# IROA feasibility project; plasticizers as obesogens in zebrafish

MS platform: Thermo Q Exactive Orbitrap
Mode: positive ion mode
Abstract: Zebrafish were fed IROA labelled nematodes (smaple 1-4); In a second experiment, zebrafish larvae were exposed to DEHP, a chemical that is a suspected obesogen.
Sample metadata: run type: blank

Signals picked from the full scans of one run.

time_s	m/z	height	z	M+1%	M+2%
607	183.101	2.1e4	-	-	-
608	81.014	2.0e4	-	-	-
608	225.112	6.3e4	-	-	-
609	83.037	5.5e4	-	-	-
609	99.559	1.8e4	-	-	-
609	181.086	2.8e4	-	-	-
609	73.532	7.5e4	-	-	-
609	105.033	1.8e4	-	-	-
610	153.127	2.1e4	-	-	-
610	193.120	2.3e4	-	-	-
611	95.044	1.2e5	-	-	-
611	311.145	2.2e4	-	-	-
611	173.153	1.7e4	-	-	-
611	116.015	1.6e4	-	-	-
611	95.546	1.6e4	-	-	-
611	115.111	2.5e4	-	-	-
611	183.138	1.6e4	-	-	-
612	90.550	6.5e4	-	-	-
612	141.127	2.9e4	-	-	-
612	99.506	1.6e4	-	-	-
612	73.532	6.8e4	-	-	-
613	98.984	1.3e5	-	-	-
613	82.019	3.5e4	-	-	-
613	361.190	3.3e4	-	-	-
613	229.050	2.5e4	-	-	-
613	83.517	8.0e4	-	-	-
613	186.128	1.8e4	-	-	-
614	155.106	7.1e4	-	-	-
614	137.096	2.0e4	-	-	-
614	99.557	2.2e4	-	-	-
615	111.522	7.0e4	-	-	-
615	100.533	2.0e4	-	-	-
615	313.236	1.6e4	-	-	-
615	349.257	4.8e4	1	25	-
615	173.117	4.0e4	-	-	-
615	167.575	2.2e4	-	-	-
615	331.247	1.8e4	-	-	-
615	214.619	2.5e4	-	-	-
615	156.600	1.8e4	-	-	-
615	99.044	1.6e4	-	-	-
615	101.926	1.6e4	-	-	-
616	147.062	1.9e4	-	-	-
616	73.532	6.7e4	-	-	-
616	129.091	2.3e4	-	-	-
616	88.521	1.9e4	-	-	-
616	198.209	1.6e4	-	-	-
617	83.517	7.5e4	-	-	-
617	82.518	2.1e4	-	-	-
617	90.548	8.1e4	-	-	-
617	123.045	2.2e4	-	-	-
618	103.031	1.3e5	-	-	-
618	181.086	2.5e4	-	-	-
618	183.101	2.0e4	-	-	-
618	148.087	1.6e4	-	-	-
618	90.506	7.5e4	-	-	-
618	99.506	1.8e4	-	-	-
619	167.106	1.9e4	-	-	-
619	126.005	2.1e4	-	-	-
619	165.091	4.9e4	-	-	-
620	119.086	7.1e4	1	13	-
620	151.005	1.6e4	-	-	-
620	171.116	2.5e4	-	-	-
620	152.054	1.8e4	-	-	-
620	147.080	4.5e4	-	-	-
620	163.562	2.1e4	2	23	-
621	91.505	3.2e4	-	-	-
621	70.514	3.6e4	-	-	-
621	483.351	3.8e4	-	-	-
621	237.147	3.6e4	-	-	-
621	124.544	3.5e4	-	-	-
621	211.132	2.3e4	-	-	-
621	288.921	1.7e4	-	-	-
621	500.379	1.1e5	1	27	-
621	99.014	5.6e4	-	-	-
621	227.128	4.4e4	-	-	-
621	311.145	3.8e4	-	-	-
621	91.528	3.0e4	-	-	-
621	178.123	1.8e4	-	-	-
621	228.159	1.6e4	-	-	-
622	102.062	9.4e4	-	-	-
622	131.533	9.4e4	-	-	-
622	83.517	7.5e4	-	-	-
622	113.017	5.2e4	-	-	-
622	171.138	3.5e4	-	-	-
622	213.147	2.3e4	-	-	-
622	132.531	2.3e4	-	-	-
622	249.109	1.9e4	-	-	-
622	114.558	1.6e4	-	-	-
622	77.999	3.5e4	-	-	-
622	505.335	3.0e4	1	37	-
622	157.083	1.8e4	-	-	-
622	204.102	2.2e4	-	-	-
623	195.083	2.7e4	-	-	-
623	618.438	1.7e4	-	-	-
623	106.029	5.7e4	-	-	-
623	251.162	2.2e4	-	-	-
623	269.135	1.8e4	-	-	-
624	99.505	2.0e4	-	-	-
624	222.118	1.9e4	-	-	-
624	427.264	1.0e5	1	23	-
624	102.006	1.0e5	-	-	-
624	387.274	7.6e4	1	27	-
624	81.501	2.1e4	-	-	-
624	242.632	1.8e4	-	-	-
624	308.243	9.3e4	1	15	-
624	90.550	6.6e4	-	-	-
625	73.532	7.6e4	-	-	-
625	102.008	6.9e4	-	-	-
625	90.505	7.8e4	-	-	-
625	82.519	2.6e4	-	-	-
625	313.198	9.4e4	1	19	-
625	83.517	7.4e4	-	-	-
626	195.101	1.9e4	-	-	-
626	253.177	1.7e4	-	-	-
626	73.532	5.8e4	-	-	-
627	157.567	1.6e4	-	-	-
627	217.143	1.1e5	1	12	-
627	113.071	2.6e4	-	-	-
627	153.127	2.2e4	-	-	-
627	199.133	6.7e4	1	13	-
627	83.536	6.4e4	-	-	-
627	169.075	5.7e4	2	21	-
628	123.080	7.1e4	-	-	-
628	237.109	4.1e4	-	-	-
628	181.122	4.1e4	-	-	-
628	299.109	4.2e4	-	-	-
628	179.106	2.0e4	-	-	-
628	277.128	1.8e4	-	-	-
628	215.127	1.7e4	-	-	-
628	142.505	1.7e4	-	-	-
628	169.158	1.7e4	-	-	-
629	99.505	2.1e4	-	-	-
629	222.119	7.1e4	2	21	-
629	73.532	6.5e4	-	-	-
629	422.311	4.5e4	1	21	-
629	369.263	3.0e4	-	-	-
629	443.238	2.6e4	-	-	-
629	388.277	2.4e4	-	-	-
629	144.138	2.2e4	-	-	-
629	242.632	7.2e4	2	26	-
629	544.346	4.0e4	-	-	-
629	207.094	1.9e4	-	-	-
629	108.518	1.8e4	-	-	-
630	229.143	2.8e4	-	-	-
630	137.096	1.7e4	-	-	-
630	118.047	1.8e4	-	-	-
631	147.062	5.4e4	-	-	-
631	173.117	4.2e4	-	-	-
631	167.575	2.4e4	-	-	-
631	193.973	5.8e4	-	-	-
631	156.067	1.9e4	-	-	-
631	167.106	1.7e4	-	-	-
631	229.082	2.2e4	-	-	-
631	185.153	2.0e4	-	-	-
631	116.107	1.7e4	-	-	-
632	387.274	9.8e4	-	-	-
632	251.064	3.3e4	-	-	-
632	81.540	2.0e4	-	-	-
632	139.075	1.9e4	-	-	-
632	90.502	6.4e4	-	-	-
632	99.014	5.8e4	-	-	-
633	311.146	3.7e4	-	-	-
633	183.101	2.4e4	-	-	-
633	237.147	2.3e4	-	-	-
633	99.506	1.6e4	-	-	-
633	83.517	7.6e4	-	-	-
633	184.485	1.7e4	-	-	-
634	119.086	7.7e4	-	-	-
634	73.532	6.5e4	-	-	-
634	136.021	2.9e4	-	-	-
634	137.132	2.4e4	-	-	-
634	129.052	1.9e4	-	-	-
635	91.524	9.2e4	-	-	-
635	266.172	7.8e4	1	17	-
635	99.014	5.6e4	-	-	-
635	121.065	4.4e4	-	-	-
636	83.037	4.7e4	-	-	-
636	443.240	2.5e4	-	-	-
636	544.346	2.4e4	-	-	-
636	405.285	1.0e5	1	26	-
636	422.310	5.4e4	1	25	-
636	222.119	7.7e4	2	21	-
636	242.632	5.6e4	2	28	-
636	195.137	3.2e4	-	-	-
636	369.262	2.1e4	-	-	-
637	213.148	5.1e4	-	-	-
637	235.130	6.3e4	1	8	-
637	230.174	4.8e4	-	-	-
637	81.502	1.6e4	-	-	-
637	90.548	7.2e4	-	-	-
637	90.507	6.2e4	-	-	-
637	139.111	5.7e4	-	-	-
638	73.532	6.4e4	-	-	-
638	83.517	6.3e4	-	-	-
638	311.145	2.3e4	-	-	-
638	103.507	1.8e4	-	-	-
638	91.505	2.9e4	-	-	-
638	469.110	2.7e4	-	-	-
638	123.055	1.8e4	-	-	-
638	209.154	9.9e4	1	16	-
638	249.145	5.1e4	1	21	-
639	127.989	1.6e4	-	-	-
639	153.091	4.6e4	-	-	-
639	146.054	1.9e4	-	-	-
639	183.137	1.7e4	-	-	-
639	135.080	1.6e4	-	-	-
639	155.143	4.5e4	-	-	-
639	82.519	2.5e4	-	-	-
639	239.164	1.7e4	-	-	-
640	146.499	1.7e4	-	-	-
640	601.187	6.5e4	1	31	-
640	251.162	1.8e4	-	-	-
641	214.180	3.1e4	-	-	-
641	215.127	3.1e4	-	-	-
641	70.514	2.7e4	-	-	-
641	99.558	1.7e4	-	-	-
641	181.122	2.6e4	-	-	-
641	90.507	7.0e4	-	-	-
641	123.080	5.4e4	-	-	-
641	97.065	1.8e4	-	-	-
642	83.517	6.7e4	-	-	-
642	115.075	2.8e4	-	-	-
642	211.132	2.2e4	-	-	-
642	81.014	1.9e4	-	-	-
642	167.070	5.9e4	-	-	-
642	236.161	4.4e4	-	-	-
642	126.005	1.8e4	-	-	-
643	104.532	4.7e4	-	-	-
643	199.180	2.5e4	-	-	-
643	70.514	3.8e4	-	-	-
643	183.117	2.7e4	-	-	-
643	139.075	1.8e4	-	-	-
644	245.165	4.4e4	1	25	-
644	327.141	2.3e4	-	-	-
644	83.037	4.4e4	-	-	-
644	210.185	3.8e4	-	-	-
644	250.177	1.7e4	-	-	-
645	81.501	1.9e4	-	-	-
645	100.533	1.6e4	-	-	-
645	102.006	9.8e4	-	-	-
645	178.112	6.2e4	-	-	-
645	563.376	2.8e4	1	29	-
645	99.505	1.8e4	-	-	-
645	558.418	9.9e4	1	34	-
645	541.395	3.1e4	1	37	-
645	183.138	2.3e4	-	-	-
646	131.533	7.5e4	-	-	-
646	83.517	7.5e4	-	-	-
646	201.148	3.6e4	-	-	-
646	158.040	2.0e4	-	-	-
646	353.218	1.9e4	-	-	-
646	106.992	1.6e4	-	-	-
646	82.019	4.5e4	-	-	-
646	102.063	7.0e4	-	-	-
646	157.045	1.8e4	-	-	-
647	73.532	7.2e4	-	-	-
647	227.164	6.6e4	-	-	-
647	75.063	2.0e4	-	-	-
647	235.130	1.9e4	-	-	-
647	261.109	2.3e4	-	-	-
647	265.177	1.7e4	-	-	-
648	223.169	3.5e4	-	-	-
648	109.065	3.3e4	-	-	-
648	94.546	9.5e4	-	-	-
648	74.096	5.6e4	-	-	-
648	327.140	7.6e4	1	13	-
648	151.112	5.2e4	-	-	-
649	90.506	6.8e4	-	-	-
649	178.614	2.1e4	-	-	-
649	102.061	9.4e4	-	-	-
649	90.548	6.9e4	-	-	-
649	81.540	2.0e4	-	-	-
649	82.519	2.8e4	-	-	-
649	101.926	1.7e4	-	-	-
649	327.217	1.6e4	-	-	-
650	339.140	1.6e4	-	-	-
650	209.154	2.8e4	-	-	-
650	77.999	3.1e4	-	-	-
651	241.142	1.7e4	-	-	-
651	427.101	1.6e4	-	-	-
652	90.550	4.9e4	-	-	-
652	263.162	5.5e4	-	-	-
652	98.008	1.6e4	-	-	-
653	90.505	6.2e4	-	-	-
653	224.146	2.1e4	-	-	-
653	141.127	1.9e4	-	-	-
653	251.162	1.8e4	-	-	-
653	123.116	3.4e4	-	-	-
653	169.009	1.6e4	-	-	-
653	156.984	2.7e4	-	-	-
653	199.133	2.0e4	-	-	-
653	203.052	1.7e4	-	-	-
654	83.517	6.9e4	-	-	-
654	181.122	2.6e4	-	-	-
654	339.140	1.9e4	-	-	-
654	167.143	2.3e4	-	-	-
654	467.092	3.7e4	-	-	-
655	98.008	1.9e4	-	-	-
655	267.192	1.7e4	-	-	-
655	102.007	9.3e4	-	-	-
655	73.532	6.1e4	-	-	-
655	81.501	1.9e4	-	-	-
655	271.188	1.6e4	-	-	-
655	249.206	2.2e4	-	-	-
656	171.138	4.5e4	-	-	-
656	195.137	2.5e4	-	-	-
656	341.157	1.6e4	-	-	-
657	163.075	4.7e4	-	-	-
657	102.061	9.4e4	-	-	-
657	239.127	4.0e4	-	-	-
657	99.557	2.0e4	-	-	-
657	83.517	6.4e4	-	-	-
657	133.101	3.5e4	-	-	-
657	106.539	2.2e4	-	-	-
657	79.520	1.9e4	-	-	-
658	163.111	7.6e4	-	-	-
658	348.275	5.9e4	1	20	-
658	108.536	3.3e4	-	-	-
658	165.128	2.7e4	-	-	-
658	183.138	2.7e4	-	-	-
658	277.215	2.4e4	-	-	-
658	185.153	6.9e4	1	14	-
658	139.111	6.1e4	-	-	-
658	167.143	3.0e4	-	-	-
658	369.193	2.2e4	-	-	-
658	207.136	5.7e4	-	-	-
658	82.019	3.8e4	-	-	-
659	197.625	2.0e4	-	-	-
659	410.221	1.9e4	-	-	-
659	143.106	5.0e4	-	-	-
659	349.257	5.7e4	1	24	-
659	387.274	5.5e4	-	-	-
659	222.119	2.1e4	-	-	-
659	125.096	3.1e4	-	-	-
659	235.130	2.2e4	-	-	-
660	366.283	1.0e5	1	21	-
660	90.507	6.2e4	-	-	-
660	73.532	5.3e4	-	-	-
660	176.083	3.5e4	-	-	-
660	231.158	8.1e4	1	13	-
660	371.239	6.5e4	-	-	-
660	73.532	5.9e4	-	-	-
660	166.112	5.6e4	2	23	-
660	213.148	4.9e4	-	-	-
660	253.105	3.0e4	-	-	-
661	221.073	3.5e4	-	-	-
661	343.114	1.6e4	-	-	-
661	327.141	7.0e4	1	19	-
661	93.024	1.7e4	-	-	-
661	388.277	1.6e4	-	-	-
662	83.517	6.0e4	-	-	-
662	158.040	1.7e4	-	-	-
662	102.008	7.9e4	-	-	-
662	73.532	6.2e4	-	-	-
662	90.503	5.8e4	-	-	-
662	200.073	3.0e4	-	-	-
663	340.230	2.0e4	-	-	-
663	102.006	8.8e4	-	-	-
663	73.532	6.2e4	-	-	-
663	341.157	3.3e4	-	-	-
663	239.127	9.8e4	-	-	-
663	90.507	5.8e4	-	-	-
663	290.269	1.7e4	-	-	-
664	163.075	5.1e4	-	-	-
664	99.558	1.6e4	-	-	-
664	163.038	4.6e4	-	-	-
664	195.065	2.7e4	-	-	-
664	153.091	2.1e4	-	-	-
664	544.346	2.1e4	-	-	-
665	97.076	8.2e4	-	-	-
665	222.119	8.0e4	-	-	-
665	443.238	1.6e4	-	-	-
665	286.958	3.3e4	-	-	-
665	369.193	2.0e4	-	-	-
665	128.107	1.8e4	-	-	-
665	322.186	1.8e4	-	-	-
665	203.127	1.6e4	-	-	-
665	327.141	1.3e5	1	14	-
665	348.274	6.3e4	1	22	-
665	213.600	2.1e4	-	-	-
665	111.080	1.8e4	-	-	-
665	410.220	1.6e4	-	-	-
665	284.961	4.1e4	-	-	-
665	385.183	3.0e4	-	-	-
665	211.132	2.6e4	-	-	-
665	197.625	2.2e4	-	-	-
666	277.215	1.8e4	-	-	-
666	387.274	6.9e4	1	30	-
666	73.532	6.6e4	-	-	-
666	222.621	1.9e4	-	-	-
666	207.136	1.7e4	-	-	-
666	90.506	5.9e4	-	-	-
666	192.138	1.0e5	1	15	-
667	213.184	4.2e4	-	-	-
667	343.187	3.3e4	-	-	-
667	599.436	2.3e4	-	-	-
667	365.169	2.1e4	-	-	-
667	116.015	1.7e4	-	-	-
667	199.169	7.9e4	-	-	-
667	616.460	7.2e4	1	36	12
